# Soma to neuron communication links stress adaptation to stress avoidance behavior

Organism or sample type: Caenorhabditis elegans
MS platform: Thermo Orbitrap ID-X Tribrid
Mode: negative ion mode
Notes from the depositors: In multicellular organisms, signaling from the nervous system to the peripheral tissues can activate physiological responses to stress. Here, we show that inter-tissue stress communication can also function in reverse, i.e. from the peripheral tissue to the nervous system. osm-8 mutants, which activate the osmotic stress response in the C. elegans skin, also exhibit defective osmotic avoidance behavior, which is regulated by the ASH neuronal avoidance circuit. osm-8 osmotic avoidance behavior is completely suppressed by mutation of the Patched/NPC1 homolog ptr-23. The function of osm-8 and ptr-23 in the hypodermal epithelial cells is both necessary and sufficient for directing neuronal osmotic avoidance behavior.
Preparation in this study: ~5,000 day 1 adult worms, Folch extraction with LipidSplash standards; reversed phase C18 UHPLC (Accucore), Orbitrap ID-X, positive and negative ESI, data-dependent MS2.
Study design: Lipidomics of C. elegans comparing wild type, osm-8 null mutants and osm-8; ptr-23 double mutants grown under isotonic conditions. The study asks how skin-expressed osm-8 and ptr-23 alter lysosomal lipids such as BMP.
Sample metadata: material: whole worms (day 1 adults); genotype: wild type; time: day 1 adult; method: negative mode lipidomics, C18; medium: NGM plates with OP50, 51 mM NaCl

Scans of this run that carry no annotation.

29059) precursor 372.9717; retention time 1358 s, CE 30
pic 59.0139 / 20 | pic 61.9883 / 100 |
pic 127.0011 / 23 | pic 143.9916 / 30 |
pic 309.9404 / 15 | pic 347.1946 / 14

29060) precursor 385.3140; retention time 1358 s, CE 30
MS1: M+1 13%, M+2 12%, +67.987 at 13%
pic 59.0136 / 31 | pic 93.5604 / 31 |
pic 115.5220 / 33 | pic 257.6664 / 31 |
pic 274.8134 / 29 | pic 369.2839 / 100

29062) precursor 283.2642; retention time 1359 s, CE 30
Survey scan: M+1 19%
pic 283.1830 / 1 | pic 283.2642 / 100 |
pic 283.3295 / 1 | pic 283.3466 / 1

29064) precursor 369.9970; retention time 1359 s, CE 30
pic 59.0139 / 100 | pic 61.9883 / 54 |
pic 99.0086 / 62 | pic 287.9941 / 42

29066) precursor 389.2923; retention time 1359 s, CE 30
pic 59.0138 / 100

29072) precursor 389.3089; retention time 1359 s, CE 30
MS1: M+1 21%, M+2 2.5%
pic 59.0139 / 100

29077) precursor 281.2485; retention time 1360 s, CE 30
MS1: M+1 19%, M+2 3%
pic 116.9724 / 3 | pic 281.2487 / 100

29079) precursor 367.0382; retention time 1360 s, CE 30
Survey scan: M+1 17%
pic 121.0291 / 100 | pic 203.0324 / 71 |
pic 266.2437 / 15 | pic 284.2689 / 41

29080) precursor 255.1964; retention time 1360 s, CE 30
pic 255.1627 / 1 | pic 255.2038 / 3 |
pic 255.2329 / 100

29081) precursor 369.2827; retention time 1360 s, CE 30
pic 59.0138 / 45 | pic 61.9884 / 30 |
pic 73.0376 / 21 | pic 99.0089 / 35 |
pic 141.0176 / 27 | pic 249.8865 / 19 |
pic 369.2849 / 100

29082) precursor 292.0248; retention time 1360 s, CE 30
pic 59.0139 / 42 | pic 61.9883 / 100 |
pic 106.9330 / 12 | pic 193.1606 / 20 |
pic 248.2033 / 60

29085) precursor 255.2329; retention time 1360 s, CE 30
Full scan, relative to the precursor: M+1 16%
pic 255.2040 / 3 | pic 255.2329 / 100

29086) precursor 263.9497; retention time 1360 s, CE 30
pic 72.3393 / 83 | pic 107.3461 / 100 |
pic 138.3644 / 94 | pic 198.6871 / 79

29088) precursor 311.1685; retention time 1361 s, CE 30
pic 83.0252 / 45 | pic 155.8182 / 31 |
pic 223.2070 / 96 | pic 235.9760 / 36 |
pic 267.1934 / 45 | pic 311.1706 / 100

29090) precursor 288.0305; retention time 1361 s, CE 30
pic 59.0139 / 100 | pic 203.9731 / 15 |
pic 227.9732 / 17 | pic 228.9803 / 4

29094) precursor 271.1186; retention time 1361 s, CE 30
pic 53.5564 / 48 | pic 96.2707 / 61 |
pic 113.1722 / 54 | pic 120.6203 / 48 |
pic 152.3421 / 45 | pic 153.7332 / 47 |
pic 176.3379 / 55 | pic 192.5806 / 52 |
pic 271.1192 / 100

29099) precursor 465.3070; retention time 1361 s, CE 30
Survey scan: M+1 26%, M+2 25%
pic 59.0138 / 100 | pic 120.5278 / 14 |
pic 121.0300 / 18 | pic 160.6779 / 14 |
pic 405.2884 / 43

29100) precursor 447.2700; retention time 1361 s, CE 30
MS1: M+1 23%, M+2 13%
pic 59.0136 / 43 | pic 283.2641 / 100 |
pic 365.2660 / 62 | pic 405.2903 / 50

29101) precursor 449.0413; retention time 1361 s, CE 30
pic 94.3321 / 37 | pic 121.0298 / 85 |
pic 141.6877 / 47 | pic 203.0322 / 100

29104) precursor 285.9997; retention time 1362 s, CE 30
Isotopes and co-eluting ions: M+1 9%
pic 52.6539 / 12 | pic 59.0138 / 100 |
pic 124.5924 / 11 | pic 201.9775 / 12 |
pic 281.5812 / 11

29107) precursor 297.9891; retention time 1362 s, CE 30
pic 121.0299 / 100 | pic 295.9393 / 29

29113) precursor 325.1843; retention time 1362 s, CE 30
pic 61.9884 / 28 | pic 102.0099 / 23 |
pic 207.2352 / 26 | pic 325.1812 / 100

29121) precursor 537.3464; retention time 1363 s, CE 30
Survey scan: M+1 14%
pic 59.0139 / 100 | pic 99.9149 / 52 |
pic 108.9565 / 53 | pic 129.0395 / 53 |
pic 156.1170 / 49 | pic 252.1555 / 50 |
pic 477.3244 / 82

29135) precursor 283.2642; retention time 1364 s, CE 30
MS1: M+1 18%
pic 283.1831 / 1 | pic 283.2642 / 100 |
pic 283.3468 / 1

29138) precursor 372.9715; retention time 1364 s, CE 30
pic 59.0140 / 22 | pic 61.9883 / 100 |
pic 127.0011 / 17 | pic 143.9919 / 25

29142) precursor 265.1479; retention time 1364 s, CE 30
pic 80.1141 / 10 | pic 121.0297 / 100 |
pic 141.0719 / 11 | pic 265.1477 / 46

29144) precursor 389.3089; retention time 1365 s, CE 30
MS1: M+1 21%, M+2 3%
pic 59.0139 / 100

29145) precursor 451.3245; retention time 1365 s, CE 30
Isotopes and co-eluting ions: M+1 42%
pic 55.0497 / 7 | pic 105.8712 / 7 |
pic 121.0294 / 100 | pic 126.8287 / 8

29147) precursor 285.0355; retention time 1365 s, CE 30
pic 59.0137 / 24 | pic 121.0295 / 100 |
pic 154.1023 / 6 | pic 203.0324 / 26

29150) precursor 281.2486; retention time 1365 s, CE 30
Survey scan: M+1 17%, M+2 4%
pic 116.9723 / 3 | pic 281.2486 / 100

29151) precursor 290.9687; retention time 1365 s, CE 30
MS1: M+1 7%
pic 59.0138 / 6 | pic 61.9883 / 100 |
pic 127.0017 / 4

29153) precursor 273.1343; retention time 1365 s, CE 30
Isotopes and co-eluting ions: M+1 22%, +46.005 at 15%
pic 68.3936 / 48 | pic 273.1354 / 100

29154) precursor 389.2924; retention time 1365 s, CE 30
pic 59.0138 / 100

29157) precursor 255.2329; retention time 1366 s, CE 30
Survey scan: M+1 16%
pic 255.2329 / 100

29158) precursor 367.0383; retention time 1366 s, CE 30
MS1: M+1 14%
pic 75.0414 / 13 | pic 121.0296 / 100 |
pic 177.7839 / 14 | pic 203.0332 / 59 |
pic 284.2682 / 22

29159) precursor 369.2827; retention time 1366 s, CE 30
pic 59.0139 / 56 | pic 99.0091 / 35 |
pic 134.9109 / 14 | pic 141.0173 / 17 |
pic 369.2821 / 100

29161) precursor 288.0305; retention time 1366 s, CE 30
pic 59.0139 / 100 | pic 203.9730 / 14 |
pic 227.9730 / 16

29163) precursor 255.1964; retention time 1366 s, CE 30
pic 255.2040 / 3 | pic 255.2327 / 100

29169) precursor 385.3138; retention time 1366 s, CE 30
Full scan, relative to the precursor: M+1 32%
pic 61.9668 / 38 | pic 163.9018 / 42 |
pic 369.2849 / 100 | pic 385.3142 / 46

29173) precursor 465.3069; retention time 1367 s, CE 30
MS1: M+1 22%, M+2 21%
pic 59.0138 / 100 | pic 61.9883 / 13 |
pic 405.2878 / 34

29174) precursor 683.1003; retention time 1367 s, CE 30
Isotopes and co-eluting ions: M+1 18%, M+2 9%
pic 71.9311 / 97 | pic 129.8610 / 85 |
pic 148.9950 / 92 | pic 160.1436 / 97 |
pic 542.6800 / 100

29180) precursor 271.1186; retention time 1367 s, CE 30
pic 54.9477 / 73 | pic 58.8890 / 69 |
pic 59.0137 / 100 | pic 161.9966 / 75

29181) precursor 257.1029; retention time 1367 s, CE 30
pic 95.1054 / 100 | pic 121.1515 / 82 |
pic 203.9750 / 86

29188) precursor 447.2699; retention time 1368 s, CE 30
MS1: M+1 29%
pic 59.0139 / 53 | pic 119.9473 / 65 |
pic 141.0169 / 73 | pic 283.2657 / 100

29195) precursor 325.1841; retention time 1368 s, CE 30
pic 59.0139 / 21 | pic 87.7290 / 26 |
pic 106.2052 / 20 | pic 115.5059 / 19 |
pic 305.5918 / 22 | pic 325.1832 / 100

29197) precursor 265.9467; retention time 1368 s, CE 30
pic 53.4712 / 95 | pic 57.1149 / 92 |
pic 64.5469 / 87 | pic 66.8660 / 96 |
pic 72.2420 / 95 | pic 74.0343 / 99 |
pic 77.6273 / 83 | pic 83.4369 / 85 |
pic 176.2903 / 100 | pic 179.6229 / 97

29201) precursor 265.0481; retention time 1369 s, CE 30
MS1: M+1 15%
pic 66.8302 / 12 | pic 97.9055 / 11 |
pic 121.0294 / 100 | pic 152.2979 / 11 |
pic 152.3760 / 10 | pic 185.3339 / 10

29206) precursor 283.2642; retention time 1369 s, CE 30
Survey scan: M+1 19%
pic 283.1832 / 1 | pic 283.2643 / 100 |
pic 283.3466 / 1

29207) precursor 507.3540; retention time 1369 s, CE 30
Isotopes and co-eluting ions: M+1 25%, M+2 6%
pic 57.7824 / 17 | pic 59.0138 / 100 |
pic 61.2218 / 20 | pic 465.1274 / 21 |
pic 488.1138 / 18

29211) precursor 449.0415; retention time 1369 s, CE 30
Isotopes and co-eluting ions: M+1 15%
pic 61.9883 / 30 | pic 88.0608 / 24 |
pic 114.9861 / 25 | pic 121.0299 / 58 |
pic 141.0174 / 32 | pic 175.1364 / 24 |
pic 203.0331 / 100 | pic 222.8486 / 23 |
pic 265.7989 / 23 | pic 298.6807 / 26

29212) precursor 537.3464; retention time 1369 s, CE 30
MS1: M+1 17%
pic 59.0141 / 50 | pic 100.9189 / 36 |
pic 221.0856 / 40 | pic 416.7927 / 47 |
pic 477.3231 / 100

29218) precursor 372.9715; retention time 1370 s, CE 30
pic 59.0138 / 19 | pic 61.9883 / 100 |
pic 94.9728 / 16 | pic 127.0016 / 31 |
pic 143.9914 / 35 | pic 349.7634 / 14

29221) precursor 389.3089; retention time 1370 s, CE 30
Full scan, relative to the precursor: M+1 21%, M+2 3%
pic 59.0139 / 100

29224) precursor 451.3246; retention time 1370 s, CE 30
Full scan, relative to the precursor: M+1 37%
pic 71.3988 / 7 | pic 121.0294 / 100 |
pic 206.0055 / 10 | pic 229.7754 / 8

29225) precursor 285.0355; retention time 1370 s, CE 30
pic 59.0138 / 28 | pic 72.0850 / 7 |
pic 90.1212 / 6 | pic 121.0293 / 100 |
pic 203.0325 / 38 | pic 255.9575 / 6

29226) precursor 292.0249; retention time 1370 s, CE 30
pic 59.0138 / 44 | pic 61.9883 / 100 |
pic 193.1595 / 16 | pic 248.2019 / 44

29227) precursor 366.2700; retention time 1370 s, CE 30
pic 61.9883 / 32 | pic 70.9726 / 25 |
pic 119.9467 / 29 | pic 121.0296 / 100 |
pic 128.9412 / 26 | pic 143.9909 / 31 |
pic 203.0336 / 55 | pic 205.1712 / 27 |
pic 284.2684 / 85 | pic 316.9066 / 28

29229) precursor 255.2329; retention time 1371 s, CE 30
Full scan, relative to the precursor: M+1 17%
pic 255.1615 / 1 | pic 255.2041 / 3 |
pic 255.2328 / 100 | pic 255.2871 / 1 |
pic 255.3029 / 1

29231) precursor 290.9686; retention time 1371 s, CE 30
pic 61.9882 / 100 | pic 127.0012 / 6

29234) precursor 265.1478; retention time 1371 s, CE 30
pic 50.9627 / 9 | pic 76.3201 / 10 |
pic 121.0294 / 100 | pic 132.8011 / 9 |
pic 239.6767 / 10 | pic 265.1471 / 47

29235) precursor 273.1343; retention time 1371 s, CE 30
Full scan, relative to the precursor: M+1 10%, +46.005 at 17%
pic 98.1357 / 79 | pic 273.1330 / 100

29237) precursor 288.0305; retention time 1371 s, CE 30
pic 59.0139 / 100 | pic 203.9731 / 15 |
pic 227.9732 / 16 | pic 228.9804 / 5

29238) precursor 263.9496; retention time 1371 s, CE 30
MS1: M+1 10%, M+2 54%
pic 62.6802 / 92 | pic 106.9277 / 95 |
pic 247.1304 / 100

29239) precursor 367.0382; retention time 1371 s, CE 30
pic 59.0139 / 19 | pic 62.0894 / 13 |
pic 97.0238 / 12 | pic 121.0295 / 100 |
pic 141.0162 / 14 | pic 160.8224 / 11 |
pic 179.0545 / 11 | pic 203.0323 / 61 |
pic 261.1633 / 12 | pic 284.2688 / 22

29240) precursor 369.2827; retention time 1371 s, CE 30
pic 59.0139 / 35 | pic 99.0089 / 31 |
pic 144.9650 / 14 | pic 153.8139 / 15 |
pic 163.0838 / 18 | pic 220.8415 / 15 |
pic 369.2843 / 100

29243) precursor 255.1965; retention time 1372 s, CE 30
pic 255.2049 / 2 | pic 255.2329 / 100

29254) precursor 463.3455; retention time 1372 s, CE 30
pic 59.0139 / 39 | pic 140.9735 / 10 |
pic 283.2643 / 100 | pic 403.3066 / 11

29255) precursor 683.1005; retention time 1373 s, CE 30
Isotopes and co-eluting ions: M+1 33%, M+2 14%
pic 77.5892 / 92 | pic 80.1244 / 88 |
pic 198.8987 / 100 | pic 329.8611 / 99

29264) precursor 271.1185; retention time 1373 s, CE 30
pic 179.9516 / 85 | pic 203.1861 / 85 |
pic 264.9127 / 84 | pic 271.1193 / 100

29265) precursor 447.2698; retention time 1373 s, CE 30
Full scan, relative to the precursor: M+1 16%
pic 59.0139 / 56 | pic 118.9695 / 37 |
pic 119.9466 / 51 | pic 141.0166 / 65 |
pic 283.2659 / 100 | pic 365.2650 / 44 |
pic 380.2208 / 39

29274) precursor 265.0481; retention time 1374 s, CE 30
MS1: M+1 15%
pic 85.9720 / 10 | pic 117.1055 / 11 |
pic 121.0294 / 100 | pic 203.1716 / 10

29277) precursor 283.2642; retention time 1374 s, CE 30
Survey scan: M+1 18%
pic 283.1830 / 1 | pic 283.2643 / 100 |
pic 283.3466 / 1

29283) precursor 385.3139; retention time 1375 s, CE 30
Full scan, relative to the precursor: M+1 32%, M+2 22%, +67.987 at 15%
pic 59.0140 / 51 | pic 59.0896 / 39 |
pic 103.8665 / 35 | pic 153.0376 / 36 |
pic 270.8006 / 37 | pic 369.2853 / 100

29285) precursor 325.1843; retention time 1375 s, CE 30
pic 54.3954 / 23 | pic 64.7177 / 21 |
pic 118.0495 / 25 | pic 134.7853 / 19 |
pic 142.3705 / 20 | pic 202.0438 / 20 |
pic 227.6897 / 25 | pic 236.3265 / 20 |
pic 267.5021 / 21 | pic 325.1879 / 100

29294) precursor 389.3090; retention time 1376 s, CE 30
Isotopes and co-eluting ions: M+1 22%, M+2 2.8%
pic 59.0139 / 100

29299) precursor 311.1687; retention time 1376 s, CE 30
pic 83.0249 / 33 | pic 85.8886 / 23 |
pic 98.0241 / 34 | pic 101.9592 / 21 |
pic 207.2486 / 22 | pic 214.9957 / 24 |
pic 223.2070 / 100 | pic 267.1975 / 34 |
pic 311.1703 / 98

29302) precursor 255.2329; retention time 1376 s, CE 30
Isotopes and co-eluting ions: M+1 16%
pic 255.2044 / 3 | pic 255.2329 / 100

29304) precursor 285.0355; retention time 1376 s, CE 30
pic 59.0137 / 21 | pic 121.0294 / 100 |
pic 175.9712 / 6 | pic 203.0323 / 30

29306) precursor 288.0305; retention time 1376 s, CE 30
pic 59.0139 / 100 | pic 203.9730 / 15 |
pic 227.9732 / 16 | pic 228.9805 / 5

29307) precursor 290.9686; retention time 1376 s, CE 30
pic 59.0137 / 14 | pic 61.9883 / 100 |
pic 127.0017 / 7 | pic 184.9560 / 5

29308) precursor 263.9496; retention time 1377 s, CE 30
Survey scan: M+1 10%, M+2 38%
pic 67.1116 / 81 | pic 223.6153 / 100

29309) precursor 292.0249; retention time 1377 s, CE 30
pic 59.0137 / 39 | pic 61.9882 / 100 |
pic 193.1594 / 25 | pic 248.2017 / 57

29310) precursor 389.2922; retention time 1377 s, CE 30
pic 59.0138 / 100

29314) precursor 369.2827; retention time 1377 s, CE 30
pic 59.0139 / 43 | pic 99.0087 / 39 |
pic 141.0163 / 18 | pic 146.9660 / 21 |
pic 289.3012 / 18 | pic 369.2837 / 100

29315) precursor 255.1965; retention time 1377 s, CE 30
pic 255.1630 / 1 | pic 255.2040 / 3 |
pic 255.2329 / 100

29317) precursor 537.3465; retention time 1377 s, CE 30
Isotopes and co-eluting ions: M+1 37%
pic 59.0139 / 100 | pic 93.1013 / 58 |
pic 271.8319 / 52 | pic 477.3238 / 87

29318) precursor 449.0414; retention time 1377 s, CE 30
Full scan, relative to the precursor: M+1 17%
pic 121.0298 / 83 | pic 153.0244 / 36 |
pic 203.0323 / 100 | pic 428.1131 / 28 |
pic 439.9044 / 33

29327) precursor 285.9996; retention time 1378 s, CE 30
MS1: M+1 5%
pic 59.0138 / 100 | pic 121.0296 / 13 |
pic 225.9794 / 17 | pic 261.3116 / 10

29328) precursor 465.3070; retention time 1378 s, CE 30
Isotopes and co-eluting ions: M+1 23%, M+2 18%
pic 51.1943 / 16 | pic 56.8176 / 14 |
pic 59.0138 / 100 | pic 84.2433 / 13 |
pic 92.7099 / 17 | pic 96.6922 / 13 |
pic 122.3708 / 14 | pic 156.4320 / 14 |
pic 380.2335 / 14 | pic 405.2863 / 46

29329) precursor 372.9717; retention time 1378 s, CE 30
pic 59.0139 / 24 | pic 61.9882 / 100 |
pic 75.8935 / 14 | pic 127.0009 / 16 |
pic 141.0178 / 15 | pic 143.9908 / 17 |
pic 146.1537 / 13 | pic 151.0701 / 12

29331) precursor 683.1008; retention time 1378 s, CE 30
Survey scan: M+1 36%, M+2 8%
pic 72.7445 / 90 | pic 86.1759 / 93 |
pic 88.7967 / 91 | pic 130.8315 / 90 |
pic 207.8233 / 100 | pic 649.7725 / 98

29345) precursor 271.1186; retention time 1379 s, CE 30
pic 110.1150 / 71 | pic 113.9426 / 94 |
pic 241.0313 / 77 | pic 271.1201 / 100

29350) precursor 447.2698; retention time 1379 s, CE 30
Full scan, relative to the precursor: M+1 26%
pic 51.8256 / 26 | pic 87.4497 / 31 |
pic 283.2652 / 100 | pic 365.2695 / 83

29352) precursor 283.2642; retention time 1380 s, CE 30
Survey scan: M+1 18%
pic 283.1833 / 1 | pic 283.2643 / 100 |
pic 283.3470 / 1

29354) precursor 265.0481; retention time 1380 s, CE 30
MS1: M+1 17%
pic 50.9038 / 9 | pic 86.8999 / 10 |
pic 121.0295 / 100 | pic 135.8486 / 9

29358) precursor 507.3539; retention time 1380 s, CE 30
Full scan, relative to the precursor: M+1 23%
pic 59.0138 / 100 | pic 119.9471 / 18 |
pic 164.0960 / 19 | pic 447.3323 / 26

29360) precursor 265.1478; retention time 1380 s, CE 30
pic 56.4690 / 11 | pic 121.0294 / 100 |
pic 248.9479 / 11 | pic 265.1484 / 44

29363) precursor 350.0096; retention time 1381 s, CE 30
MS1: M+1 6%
pic 51.8493 / 16 | pic 53.4894 / 20 |
pic 59.0138 / 51 | pic 71.8733 / 17 |
pic 100.6782 / 16 | pic 109.2031 / 18 |
pic 121.0291 / 100 | pic 132.3173 / 15 |
pic 211.4255 / 18

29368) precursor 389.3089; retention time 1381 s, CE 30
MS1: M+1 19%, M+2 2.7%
pic 59.0139 / 100

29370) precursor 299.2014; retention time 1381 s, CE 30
pic 59.0139 / 39 | pic 136.1533 / 14 |
pic 162.0440 / 13 | pic 215.0106 / 15 |
pic 217.0035 / 43 | pic 248.2222 / 13 |
pic 299.2016 / 100
